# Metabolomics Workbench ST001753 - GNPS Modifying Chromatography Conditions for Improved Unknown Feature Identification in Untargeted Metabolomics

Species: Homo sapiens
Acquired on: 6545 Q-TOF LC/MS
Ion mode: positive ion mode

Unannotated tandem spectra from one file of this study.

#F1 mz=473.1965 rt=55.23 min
(69.0700 9)
(82.0020 4)
(107.0838 7)
(135.0397 3)
(177.9478 4)
(177.9896 3)
(179.1060 2)
(185.1290 5)
(187.1467 8)
(189.0907 2)
(197.0735 6)
(223.0510 3)
(227.1788 4)
(267.0712 6)
(269.0796 4)
(271.0928 6)
(297.1995 3)
(297.2387 9)
(313.0980 4)
(315.1296 2)
(342.0443 3)
(416.7307 6)
(427.1522 3)
(429.3083 6)
(429.7441 4)
(433.0290 4)
(450.0878 5)
(473.1960 100)

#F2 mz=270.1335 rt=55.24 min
(57.0700 3)
(66.0192 6)
(105.0705 4)
(119.0839 3)
(140.0422 5)
(153.0516 5)
(161.1310 39)
(184.1707 3)
(185.1159 4)
(209.1156 11)
(210.1185 100)
(224.1340 4)

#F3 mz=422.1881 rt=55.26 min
(46.0643 4)
(57.0687 5)
(117.0703 3)
(135.1167 3)
(161.0246 3)
(165.1250 4)
(209.1156 100)
(210.1185 11)
(216.0578 30)
(217.0635 3)
(219.0963 3)
(225.1471 9)
(251.1264 31)
(252.1266 3)
(257.0787 4)
(262.0625 32)
(263.0941 99)
(264.0981 14)
(287.1200 3)
(289.0684 3)
(307.0469 4)
(307.0848 24)
(405.1699 3)
(422.1869 4)

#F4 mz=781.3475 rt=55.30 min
(76.0395 5)
(118.1235 4)
(187.0710 5)
(263.0930 19)
(270.1145 4)
(487.2359 9)
(508.6147 3)
(514.2150 4)
(531.2224 24)
(532.2202 4)
(574.1711 5)
(575.1425 7)
(575.2146 100)
(576.2183 12)
(710.3683 4)

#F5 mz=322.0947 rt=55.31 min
(122.9738 7)
(124.9877 15)
(151.0037 8)
(163.0414 8)
(164.1487 13)
(164.9971 12)
(180.0098 9)
(180.9575 10)
(182.9940 84)
(194.0099 14)
(200.0217 8)
(209.1122 10)
(215.0336 7)
(218.2049 7)
(219.0454 100)
(224.0253 15)
(232.0529 14)
(237.0593 50)
(241.0407 8)
(249.1650 14)
(250.0491 14)
(252.0674 14)
(264.1949 13)
(276.1928 8)
(281.0480 73)
(290.1268 8)
(304.1175 16)
(304.1910 13)

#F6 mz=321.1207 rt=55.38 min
(83.0857 46)
(95.0881 48)
(109.1010 36)
(111.0781 43)
(121.0984 34)
(132.0911 51)
(137.0945 35)
(145.0972 69)
(149.1335 46)
(160.9623 31)
(174.0051 41)
(177.1240 35)
(182.9951 100)
(202.0423 34)
(202.1658 35)
(204.0431 41)
(213.0619 35)
(215.0515 41)
(218.0020 37)
(224.0027 46)
(225.0081 42)
(232.0531 36)
(235.0305 88)
(238.8854 33)
(243.1323 40)
(245.0630 65)
(247.1262 38)
(268.0212 46)

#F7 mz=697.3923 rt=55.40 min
(55.0531 6)
(72.0805 4)
(86.0973 3)
(148.0393 4)
(177.0330 4)
(180.0765 5)
(225.1182 6)
(289.2368 7)
(292.1168 6)
(382.1134 5)
(401.2076 6)
(403.0098 5)
(410.2029 6)
(429.0917 3)
(429.2609 100)
(430.2631 14)
(462.2037 4)
(467.1188 5)
(467.2894 7)
(522.2541 4)
(542.8969 4)
(587.1771 8)
(631.8600 4)
(651.1857 4)
(659.1708 4)
(661.2711 4)
(689.1290 5)
(697.4001 3)

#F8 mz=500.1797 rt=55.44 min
(57.0342 3)
(59.0500 16)
(87.0451 3)
(100.1130 4)
(101.1096 4)
(117.0897 11)
(119.0863 5)
(120.9665 4)
(137.0935 3)
(141.0168 3)
(152.1089 3)
(175.1284 11)
(199.0196 5)
(206.0525 6)
(216.0609 2)
(263.0895 4)
(294.1035 3)
(294.2274 2)
(324.2573 4)
(385.0740 5)
(418.3407 3)
(449.7599 5)
(456.1824 4)
(456.9567 4)
(459.1353 3)
(459.1675 3)
(465.1922 3)
(500.1780 100)

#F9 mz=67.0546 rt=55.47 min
(40.0179 56)
(41.0393 100)
(41.1514 4)
(41.3854 7)
(65.0397 91)
(67.0538 12)

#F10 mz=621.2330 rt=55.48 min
(70.0641 3)
(101.0584 4)
(104.0548 5)
(157.0802 3)
(161.1308 7)
(279.1086 3)
(291.1468 6)
(299.1373 10)
(303.1356 7)
(317.1424 3)
(321.1254 12)
(322.1218 3)
(323.0994 24)
(325.1031 5)
(335.0988 7)
(353.0600 6)
(392.0273 8)
(409.1927 3)
(424.2029 3)
(426.3805 5)
(475.1644 5)
(488.2196 4)
(531.0807 5)
(548.2022 8)
(549.0430 7)
(549.2027 4)
(578.2219 9)
(621.2311 100)

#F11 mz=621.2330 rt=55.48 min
(52.9483 3)
(97.0640 2)
(138.0545 3)
(263.0727 2)
(267.2267 3)
(280.2612 3)
(285.1152 5)
(299.1385 3)
(302.1195 3)
(321.1212 20)
(322.0911 3)
(323.0953 7)
(324.1036 10)
(335.0959 4)
(353.1213 3)
(361.1460 3)
(371.1641 2)
(383.1724 3)
(409.2016 7)
(445.3232 4)
(534.2370 3)
(543.3934 3)
(578.2196 22)
(588.9577 2)
(597.1146 3)
(603.2043 3)
(604.1690 3)
(621.2277 100)

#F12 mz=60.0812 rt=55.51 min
(43.0185 29)
(43.0431 13)
(44.0502 100)
(45.0578 48)
(60.0817 11)

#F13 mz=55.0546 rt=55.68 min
(53.1204 100)

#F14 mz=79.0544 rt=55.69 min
(46.9881 9)
(50.0165 14)
(51.0232 68)
(53.0384 4)
(62.9833 7)
(76.9950 14)
(77.0395 100)
(77.4434 6)
(79.0518 4)

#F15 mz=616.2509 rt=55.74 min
(99.0487 5)
(113.0221 5)
(164.0921 7)
(182.0928 4)
(184.0726 11)
(190.1011 6)
(246.2464 4)
(269.0988 5)
(285.1160 4)
(297.1234 8)
(299.1375 70)
(300.1136 5)
(302.1035 5)
(303.1361 9)
(405.2547 4)
(405.2970 6)
(429.2286 4)
(440.2318 5)
(440.2925 4)
(468.2064 9)
(473.1882 5)
(476.1857 4)
(543.2213 5)
(549.0663 4)
(554.2441 4)
(598.2355 7)
(599.2490 5)
(616.2469 100)

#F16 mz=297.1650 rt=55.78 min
(55.0562 48)
(60.0810 46)
(67.0548 39)
(71.0490 60)
(71.0859 54)
(81.0683 37)
(85.0651 51)
(93.0686 86)
(95.0500 65)
(95.0843 100)
(98.0600 37)
(107.0836 69)
(123.0808 60)
(123.1172 52)
(133.0652 49)
(143.1322 67)
(179.0502 35)
(185.0092 40)
(189.1620 45)
(191.1408 52)
(191.1827 67)
(215.1768 38)
(233.1505 58)
(239.1137 47)
(251.1630 42)
(269.1225 53)
(279.1340 47)
(297.1654 57)

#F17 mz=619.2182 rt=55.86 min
(59.0504 24)
(105.0664 22)
(237.1117 9)
(255.1078 18)
(260.1375 16)
(291.1050 39)
(297.1161 12)
(299.1381 12)
(300.1357 29)
(307.1042 100)
(325.1104 17)
(425.2353 10)
(443.2559 31)
(444.2623 20)
(464.2098 10)
(470.2552 11)
(504.2418 9)
(531.3025 10)
(562.1296 9)
(569.7170 10)
(576.2186 12)
(583.2477 24)
(584.2579 51)
(587.2776 13)
(601.2103 19)
(601.2573 9)
(602.2640 9)
(619.2148 66)

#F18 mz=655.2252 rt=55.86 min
(55.9340 19)
(73.0075 19)
(281.1310 25)
(299.1364 56)
(305.0759 33)
(321.1071 24)
(322.1228 37)
(337.1082 26)
(337.2043 24)
(353.0533 79)
(354.0578 40)
(355.0737 19)
(357.1048 73)
(361.1973 18)
(368.2061 17)
(449.1323 79)
(450.1412 72)
(451.1442 100)
(452.1474 17)
(518.1891 27)
(549.1084 24)
(555.2205 24)
(584.2635 18)
(589.8201 17)
(623.2366 50)
(627.6987 24)
(637.1580 27)
(638.1608 20)

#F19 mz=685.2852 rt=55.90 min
(70.0640 23)
(174.0509 10)
(232.0940 100)
(321.1168 12)
(323.0998 8)
(325.1166 65)
(336.0991 7)
(351.1312 16)
(352.1376 10)
(353.2352 15)
(355.1194 12)
(375.0622 9)
(383.1564 52)
(397.2360 12)
(410.2534 10)
(430.0831 16)
(487.2616 9)
(504.2874 11)
(522.2675 10)
(523.2868 11)
(584.1436 14)
(621.2292 38)
(622.2279 8)
(633.5435 8)
(640.1044 8)
(653.2542 26)
(661.0092 13)
(685.2816 58)

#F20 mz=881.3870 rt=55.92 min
(406.1742 3)
(439.2728 4)
(463.1773 4)
(583.1540 3)
(583.2545 100)
(584.2576 10)
(584.6866 3)
(598.2278 12)
(605.2484 5)
(607.2541 4)
(613.1872 4)
(638.6465 3)
(641.1509 3)
(783.3480 4)
(831.0402 5)
(845.3800 8)
(845.4161 5)
(863.4786 5)
(872.9192 7)
(878.4260 3)
(881.3846 29)

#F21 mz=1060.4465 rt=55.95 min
(72.0805 3)
(295.1032 3)
(478.1921 11)
(581.2377 5)
(582.2394 3)
(583.2523 100)
(584.2555 17)
(852.9366 4)
(856.7893 5)
(1033.2354 4)
(1040.2426 3)
(1060.4470 9)

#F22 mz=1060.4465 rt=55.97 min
(478.1948 9)
(581.2421 7)
(582.2319 4)
(583.2524 100)
(584.2536 16)
(1040.2548 5)
(1060.4442 14)

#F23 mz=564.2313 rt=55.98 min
(55.0551 7)
(94.0730 8)
(110.0516 10)
(167.0993 10)
(189.1631 7)
(194.0835 6)
(227.1227 8)
(245.0883 13)
(255.2092 7)
(263.2351 6)
(265.1075 5)
(275.1244 5)
(277.0917 6)
(345.2349 7)
(349.1515 10)
(381.1424 10)
(383.2082 6)
(387.2138 6)
(388.2170 7)
(388.2787 15)
(411.1513 100)
(412.1520 13)
(467.2150 15)
(500.1776 37)
(523.1741 11)
(532.2072 25)
(536.7013 5)
(564.2328 28)

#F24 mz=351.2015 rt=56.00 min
(67.0559 36)
(81.0687 37)
(83.0865 35)
(97.0995 35)
(120.0882 38)
(123.0800 56)
(147.0767 51)
(147.1183 60)
(149.0222 41)
(151.0740 35)
(157.1010 42)
(163.0355 52)
(169.0587 38)
(169.0839 57)
(173.0975 39)
(189.1240 71)
(197.0809 100)
(197.1240 60)
(221.0799 36)
(223.1145 34)
(225.0872 38)
(235.0996 62)
(242.1247 82)
(245.1162 55)
(274.1522 45)
(301.2099 55)
(319.2237 44)
(333.2661 34)

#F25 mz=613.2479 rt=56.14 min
(110.0705 14)
(169.0997 16)
(192.1016 14)
(209.1051 9)
(212.0948 12)
(253.0939 14)
(266.1478 17)
(295.1081 66)
(295.1822 11)
(296.1074 10)
(297.1240 32)
(302.2104 31)
(327.1313 34)
(357.1068 10)
(383.2869 10)
(478.1037 9)
(492.1194 13)
(537.2509 13)
(539.1887 11)
(539.2202 16)
(540.2053 9)
(567.1476 11)
(567.2202 10)
(569.2338 18)
(581.2319 100)
(582.2520 20)
(585.2333 10)
(595.2154 28)

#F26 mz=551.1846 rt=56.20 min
(46.0655 4)
(57.0339 3)
(100.1108 3)
(115.0742 5)
(131.9809 4)
(134.0181 3)
(158.9626 3)
(184.0740 6)
(220.9983 9)
(327.1590 4)
(331.1607 9)
(350.0889 5)
(375.1526 100)
(375.2438 3)
(376.1574 8)
(376.2402 6)
(454.2891 4)
(471.1700 3)
(478.1930 7)
(505.2302 4)
(506.1860 4)
(507.1931 10)
(515.1328 6)
(531.0273 4)
(531.1711 4)
(533.1442 34)
(534.1440 4)
(551.1854 45)

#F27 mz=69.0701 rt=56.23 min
(41.0393 100)
(42.0345 54)
(65.9649 23)

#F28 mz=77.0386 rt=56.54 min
(46.9875 75)
(51.0229 100)

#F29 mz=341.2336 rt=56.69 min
(57.0699 34)
(69.0686 51)
(71.0840 39)
(73.0471 40)
(85.0275 58)
(94.0730 39)
(95.0836 40)
(97.0999 37)
(105.0692 73)
(115.0389 71)
(117.0711 100)
(134.1026 34)
(137.0960 34)
(143.0845 42)
(145.0989 67)
(159.1159 46)
(181.1005 75)
(187.1118 38)
(187.1522 56)
(197.1474 36)
(210.0454 54)
(213.1242 41)
(213.1613 52)
(254.1632 33)
(259.2073 47)
(277.2028 35)
(305.2120 41)
(323.1980 36)

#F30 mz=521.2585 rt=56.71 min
(100.1106 5)
(147.0661 4)
(170.0243 5)
(181.1241 5)
(185.1306 5)
(217.0332 7)
(250.0465 6)
(254.1979 4)
(255.1925 4)
(327.2188 5)
(342.0012 5)
(345.2375 100)
(347.0047 3)
(347.0831 4)
(390.9667 4)
(410.2881 4)
(417.0252 5)
(421.1923 4)
(423.2195 6)
(430.0778 4)
(433.9630 5)
(467.2077 34)
(483.1921 3)
(485.2165 35)
(486.2195 4)
(502.2057 6)
(503.2258 65)
(504.2244 38)

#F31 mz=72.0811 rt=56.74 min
(42.0343 12)
(44.0506 100)
(45.0359 4)
(53.0400 17)
(55.0544 35)
(55.9347 25)
(55.9589 14)
(56.0501 55)
(57.0577 46)
(59.0312 15)
(72.0805 11)

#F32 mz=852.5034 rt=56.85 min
(76.0390 6)
(90.9769 6)
(224.1291 5)
(232.1166 7)
(301.1161 4)
(305.1902 3)
(337.2495 6)
(387.1957 21)
(412.2821 64)
(413.2893 6)
(430.2922 100)
(431.2999 10)
(448.3065 33)
(449.3082 4)
(466.3160 29)
(467.3141 5)
(519.2228 5)
(520.2242 3)
(571.6228 6)
(781.3562 5)
(852.4934 5)

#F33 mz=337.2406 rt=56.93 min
(55.0542 24)
(69.0686 32)
(81.0700 30)
(85.0671 23)
(86.0970 41)
(93.0689 26)
(109.0651 41)
(133.0993 36)
(135.1158 22)
(157.0982 41)
(159.1140 28)
(163.1477 22)
(171.1194 24)
(177.1528 25)
(183.1146 38)
(209.1291 32)
(211.1464 28)
(227.1422 41)
(235.1367 24)
(255.1754 20)
(261.1616 23)
(278.1049 24)
(291.0985 27)
(291.2282 28)
(295.2078 27)
(319.2413 50)
(335.1652 22)
(337.2429 100)

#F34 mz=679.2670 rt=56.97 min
(76.0398 17)
(188.9716 23)
(293.2513 9)
(395.1267 10)
(409.1684 23)
(423.2299 15)
(442.2415 46)
(468.2217 22)
(485.2202 11)
(486.2303 56)
(503.2468 15)
(504.2417 100)
(525.2065 15)
(528.2404 11)
(532.2377 9)
(545.2429 72)
(546.2409 29)
(558.2462 28)
(563.2488 14)
(569.7631 9)
(571.2628 10)
(576.2619 40)
(577.2686 9)
(577.3148 8)
(615.0166 9)
(634.1625 11)
(643.2397 10)
(661.2362 9)

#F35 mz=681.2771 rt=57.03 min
(125.9569 14)
(217.0277 14)
(276.2402 14)
(312.2356 30)
(356.1315 13)
(406.3194 13)
(442.2090 12)
(443.2361 27)
(444.2334 24)
(469.2231 29)
(473.2932 20)
(486.2334 26)
(487.1434 14)
(487.2252 66)
(487.2646 50)
(488.2648 19)
(504.2378 20)
(504.3733 16)
(505.2419 82)
(505.7324 19)
(546.2513 24)
(547.2483 23)
(617.6411 13)
(621.2517 22)
(645.2692 12)
(665.6243 26)
(673.4293 13)
(681.2740 100)

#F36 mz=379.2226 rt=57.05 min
(45.0344 39)
(57.0713 81)
(58.9617 38)
(69.0689 100)
(79.0543 56)
(81.0679 39)
(83.0499 62)
(85.0280 43)
(93.0696 73)
(95.0473 43)
(101.0595 46)
(139.0044 41)
(141.0869 42)
(157.1003 43)
(163.1509 44)
(179.0787 40)
(205.1562 53)
(221.0793 53)
(274.1388 38)
(277.0340 40)
(301.1280 61)
(315.2293 39)
(320.1091 38)
(321.2023 70)
(323.1324 43)
(325.2089 42)
(361.2570 43)
(362.2696 50)

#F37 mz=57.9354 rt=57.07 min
(42.0340 17)
(43.0423 3)
(55.9343 2)
(56.0481 1)
(57.9350 100)

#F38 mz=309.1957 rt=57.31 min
(57.0693 46)
(81.0309 46)
(81.0699 67)
(83.0863 73)
(84.0813 59)
(95.0487 35)
(95.0843 40)
(99.0436 53)
(107.0511 54)
(107.0836 90)
(135.0839 35)
(137.0607 50)
(146.0571 69)
(150.0792 43)
(153.0561 100)
(175.1450 34)
(179.1420 36)
(191.1379 49)
(195.0923 71)
(196.0832 52)
(201.0326 43)
(205.1571 37)
(221.9550 38)
(224.0892 34)
(244.9510 42)
(258.8724 35)
(267.2236 33)
(277.0859 44)

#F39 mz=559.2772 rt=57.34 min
(44.0497 12)
(142.9349 5)
(240.0968 4)
(250.0939 3)
(269.1266 4)
(291.1840 6)
(292.1482 7)
(347.2156 5)
(365.2643 6)
(365.2807 4)
(366.2990 3)
(378.2203 3)
(380.1659 5)
(383.2727 36)
(397.2703 3)
(399.1714 3)
(402.2351 5)
(404.1976 5)
(422.2085 13)
(440.2195 100)
(441.2268 11)
(448.1892 4)
(466.1966 15)
(467.1928 3)
(500.2481 3)
(501.2214 3)
(541.3124 4)

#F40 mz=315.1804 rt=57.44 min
(43.0539 56)
(57.0705 99)
(79.0527 34)
(81.0311 36)
(81.0698 99)
(83.0483 100)
(85.0659 83)
(85.1001 35)
(107.0844 57)
(111.0767 34)
(113.0954 80)
(121.0998 63)
(127.0744 60)
(129.0676 43)
(137.0925 35)
(143.0845 38)
(145.0989 41)
(161.0605 56)
(172.8585 45)
(183.1361 36)
(187.0165 32)
(201.1012 99)
(227.1180 45)
(279.1277 34)
(282.0453 33)
(283.2086 37)
(287.1631 35)
(315.1845 69)

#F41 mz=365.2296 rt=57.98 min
(55.0178 27)
(81.0698 24)
(93.0696 16)
(99.0808 27)
(109.0663 15)
(111.0051 17)
(117.0368 22)
(133.0993 17)
(145.0261 16)
(151.0731 31)
(153.0536 24)
(153.0906 18)
(158.9743 22)
(180.1458 16)
(193.1210 23)
(204.8610 16)
(224.0030 17)
(251.1244 20)
(265.1893 15)
(273.1807 23)
(273.2257 21)
(277.2156 23)
(283.1347 21)
(332.8423 16)
(333.2042 30)
(347.1820 16)
(347.2150 24)
(365.2273 100)

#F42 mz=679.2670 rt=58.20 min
(133.0510 12)
(139.1092 11)
(161.1028 10)
(203.1730 10)
(237.1122 14)
(303.1559 15)
(315.1726 12)
(383.1439 9)
(397.2271 9)
(411.1998 13)
(467.2138 58)
(468.2156 40)
(485.2238 46)
(486.2204 96)
(503.2321 21)
(503.3655 15)
(504.2401 100)
(527.2226 16)
(587.2513 12)
(616.2466 9)
(620.3422 10)
(624.1611 15)
(644.2472 17)
(645.3710 11)
(661.3145 10)
(662.2523 18)
(670.3240 13)
(679.2764 30)

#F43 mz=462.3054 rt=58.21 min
(55.0173 3)
(72.0448 8)
(80.9472 3)
(97.0280 3)
(100.1112 4)
(141.0159 5)
(170.1506 3)
(175.1427 4)
(198.1851 3)
(202.9585 4)
(207.0923 4)
(226.2532 10)
(230.0769 5)
(255.2072 4)
(268.2613 100)
(269.2638 8)
(286.2713 41)
(287.2772 5)
(366.9449 4)
(444.1997 3)

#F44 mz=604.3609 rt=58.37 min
(293.2076 100)
(294.2086 5)
(334.1417 14)
(365.3246 3)
(428.2486 16)

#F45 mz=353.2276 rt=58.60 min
(43.0535 21)
(57.0343 39)
(57.0696 32)
(59.0497 22)
(64.9782 34)
(67.0525 22)
(81.0701 37)
(83.0851 33)
(88.9787 24)
(91.0532 43)
(95.0838 35)
(97.0648 43)
(107.0661 21)
(133.1009 26)
(135.1138 27)
(145.0621 26)
(147.1139 29)
(175.1453 28)
(189.0852 30)
(211.1127 21)
(243.1669 19)
(260.1709 22)
(271.1440 24)
(277.2493 21)
(300.1588 20)
(335.0398 27)
(335.2256 22)
(353.2328 100)

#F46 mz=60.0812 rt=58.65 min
(42.0332 8)
(43.0185 20)
(44.0499 100)
(45.0576 18)
(45.1248 4)
(60.0815 28)

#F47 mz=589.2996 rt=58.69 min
(104.1092 11)
(123.0776 9)
(147.1123 4)
(167.0759 5)
(184.0691 4)
(193.9167 6)
(201.0760 7)
(201.1628 4)
(207.1085 5)
(217.0291 10)
(343.1806 4)
(350.1476 7)
(366.1395 5)
(413.2636 100)
(414.2699 23)
(415.2952 3)
(443.0302 6)
(455.2223 4)
(464.2101 5)
(481.7255 4)
(503.1783 4)
(553.2529 4)
(558.2612 4)
(572.2759 4)
(589.2963 74)

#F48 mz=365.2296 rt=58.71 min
(43.0558 19)
(55.0175 17)
(57.0701 18)
(69.0329 22)
(81.0326 36)
(105.0699 25)
(121.0645 30)
(137.0925 16)
(139.0750 23)
(141.0379 23)
(153.0872 16)
(186.0550 16)
(187.0556 21)
(203.1433 34)
(209.1165 29)
(211.1484 35)
(217.1226 16)
(226.0392 23)
(228.0548 27)
(251.0545 24)
(258.0609 15)
(287.2068 17)
(292.1956 16)
(304.9926 18)
(311.2339 15)
(347.0774 26)
(347.2254 18)
(365.2268 100)

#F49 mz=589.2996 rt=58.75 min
(64.9771 10)
(84.0431 18)
(123.0402 8)
(132.0746 11)
(199.0222 19)
(217.0278 13)
(217.0807 10)
(225.9915 6)
(240.0976 9)
(309.1674 9)
(328.1336 9)
(336.9848 8)
(348.0179 10)
(365.1315 11)
(369.0851 7)
(413.2644 100)
(414.2585 18)
(444.7527 7)
(451.1707 9)
(464.2142 5)
(510.2098 5)
(519.2102 5)
(525.8975 13)
(535.3752 8)
(571.2172 8)
(571.2720 11)
(571.3580 6)
(589.2989 70)

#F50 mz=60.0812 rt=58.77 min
(43.0180 19)
(44.0503 100)
(45.0575 19)
(60.0816 40)

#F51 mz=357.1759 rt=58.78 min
(43.0173 41)
(67.0546 93)
(76.0402 46)
(97.0995 100)
(99.0436 44)
(101.0575 67)
(105.0699 41)
(107.0866 77)
(109.1001 84)
(111.0437 50)
(123.1158 48)
(137.1308 41)
(160.1187 43)
(161.1322 48)
(162.1363 39)
(169.0970 52)
(175.1444 57)
(187.1478 38)
(191.0897 50)
(197.0087 39)
(233.2278 43)
(238.1184 52)
(255.1750 44)
(283.0234 54)
(289.1734 46)
(292.8989 42)
(311.1284 62)
(339.2294 73)
